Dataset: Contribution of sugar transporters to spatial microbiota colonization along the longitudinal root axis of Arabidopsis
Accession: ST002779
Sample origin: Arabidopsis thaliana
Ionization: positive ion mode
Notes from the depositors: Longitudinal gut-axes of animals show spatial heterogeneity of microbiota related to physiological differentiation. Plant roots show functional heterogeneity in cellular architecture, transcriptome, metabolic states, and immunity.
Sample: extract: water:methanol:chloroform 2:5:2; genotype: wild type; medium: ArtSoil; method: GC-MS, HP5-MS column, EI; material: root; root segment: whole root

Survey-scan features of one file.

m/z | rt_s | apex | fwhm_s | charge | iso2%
77.020 | 314 | 2.5e5 | 3 | 1 | -
184.036 | 314 | 1.5e5 | 1 | 1 | 4
134.040 | 314 | 1.2e5 | 1 | 1 | 4
214.046 | 314 | 6.1e4 | 1 | 1 | -
73.045 | 316 | 6.7e5 | 2 | - | -
200.067 | 316 | 4.3e5 | 1 | 1 | 4
75.025 | 316 | 3.2e5 | 22 | - | -
68.993 | 316 | 7.7e4 | 16 | - | -
89.040 | 316 | 6.3e4 | 1 | 1 | 8
74.046 | 316 | 6.1e4 | 2 | - | -
108.023 | 316 | 5.5e4 | 1 | - | -
80.031 | 316 | 5.0e4 | 1 | - | -
88.055 | 316 | 4.1e4 | 1 | - | -
199.047 | 316 | 3.7e4 | 1 | - | -
76.024 | 316 | 2.6e4 | 22 | - | -
146.078 | 316 | 3.9e4 | 10 | - | -
148.065 | 317 | 2.6e4 | 9 | - | -
281.046 | 317 | 4.3e5 | 1 | 1 | 17
265.014 | 317 | 6.8e4 | 1 | 1 | 20
248.983 | 317 | 3.7e4 | 1 | - | -
133.014 | 317 | 2.8e4 | 1 | - | -
207.030 | 317 | 2.7e4 | 1 | 1 | -
221.080 | 318 | 3.1e5 | 1 | 1 | 12
79.040 | 318 | 1.3e5 | 105 | - | -
263.107 | 318 | 5.2e4 | 1 | 1 | -
205.046 | 318 | 2.5e4 | 1 | 1 | -
113.051 | 328 | 3.5e5 | 1 | 1 | 4
128.073 | 328 | 3.0e4 | 1 | 1 | -
281.045 | 331 | 4.1e4 | 1 | 1 | 16
73.045 | 334 | 2.5e5 | 2 | - | -
89.037 | 334 | 5.1e4 | 1 | 1 | -
104.050 | 334 | 3.8e4 | 1 | 1 | -
74.044 | 334 | 3.4e4 | 1 | - | -
102.035 | 345 | 6.8e4 | 1 | - | -
175.098 | 345 | 3.2e4 | 1 | 1 | 4
152.049 | 350 | 2.0e5 | 1 | 1 | 4
166.065 | 350 | 3.3e4 | 1 | - | -
207.028 | 351 | 3.0e5 | 1 | - | -
295.096 | 351 | 7.7e4 | 1 | 1 | 18
208.028 | 351 | 6.2e4 | 1 | - | -
209.023 | 351 | 3.8e4 | 1 | - | -
207.028 | 363 | 5.2e5 | 1 | - | -
295.096 | 363 | 1.3e5 | 1 | 1 | 17
208.028 | 363 | 1.0e5 | 1 | - | -
209.024 | 363 | 7.1e4 | 1 | - | -
190.997 | 363 | 2.9e4 | 1 | - | -
130.065 | 364 | 1.1e5 | 2 | - | -
134.040 | 364 | 1.1e5 | 2 | 1 | 4
199.059 | 364 | 7.0e4 | 1 | 1 | 3
107.015 | 364 | 6.1e4 | 2 | 1 | 2
184.036 | 364 | 6.0e4 | 2 | 1 | 4
110.018 | 364 | 2.9e4 | 2 | 1 | -
133.036 | 366 | 2.8e4 | 2 | - | -
147.063 | 366 | 6.4e5 | 1 | 1 | -
73.045 | 366 | 6.1e5 | 1 | 1 | -
117.070 | 366 | 3.0e5 | 1 | 1 | 4
191.087 | 366 | 1.1e5 | 1 | - | -
190.079 | 366 | 1.0e5 | 1 | - | -
149.051 | 366 | 8.6e4 | 1 | - | -
66.019 | 366 | 4.5e4 | 1 | - | -
131.032 | 366 | 3.1e4 | 2 | 1 | -
219.081 | 366 | 2.9e4 | 1 | 1 | 11
131.085 | 368 | 1.3e5 | 1 | 1 | 4
184.035 | 368 | 4.9e4 | 2 | 1 | 3
110.018 | 368 | 4.3e4 | 1 | 1 | -
200.066 | 368 | 3.6e4 | 1 | - | -
173.095 | 372 | 3.8e4 | 1 | 1 | 5
72.079 | 383 | 4.9e4 | 1 | - | -
116.087 | 395 | 7.3e4 | 2 | 1 | 4
281.045 | 408 | 3.5e4 | 1 | 1 | 16
149.052 | 421 | 4.3e5 | 1 | - | -
75.027 | 421 | 2.9e5 | 2 | - | -
100.019 | 421 | 2.0e5 | 1 | 1 | -
74.046 | 421 | 1.8e5 | 1 | - | -
134.047 | 421 | 1.3e5 | 1 | - | -
135.043 | 421 | 7.5e4 | 1 | - | -
86.004 | 421 | 4.4e4 | 1 | - | -
61.014 | 421 | 2.7e4 | 1 | - | -
147.064 | 421 | 2.8e6 | 1 | 1 | -
73.046 | 421 | 1.9e6 | 1 | - | -
133.048 | 421 | 8.6e5 | 1 | - | -
220.078 | 421 | 4.9e5 | 1 | 1 | 8
235.101 | 421 | 4.3e5 | 1 | 1 | 8
205.091 | 421 | 2.5e5 | 1 | 1 | 8
131.032 | 421 | 2.1e5 | 1 | - | -
160.022 | 421 | 2.0e5 | 1 | 1 | 7
86.040 | 421 | 2.0e5 | 1 | 1 | -
146.078 | 421 | 1.9e5 | 1 | - | -
190.069 | 421 | 1.9e5 | 1 | 1 | 8
89.040 | 421 | 1.5e5 | 1 | 1 | 4
72.036 | 421 | 1.1e5 | 1 | - | -
162.085 | 421 | 1.1e5 | 1 | - | -
71.988 | 421 | 9.5e4 | 1 | - | -
132.029 | 421 | 8.2e4 | 1 | - | -
103.042 | 421 | 7.7e4 | 1 | - | -
174.037 | 421 | 6.5e4 | 1 | - | -
69.973 | 421 | 6.2e4 | 1 | 1 | -
150.049 | 421 | 5.6e4 | 1 | - | -
119.032 | 421 | 5.0e4 | 1 | 1 | -
163.066 | 421 | 4.0e4 | 1 | - | -
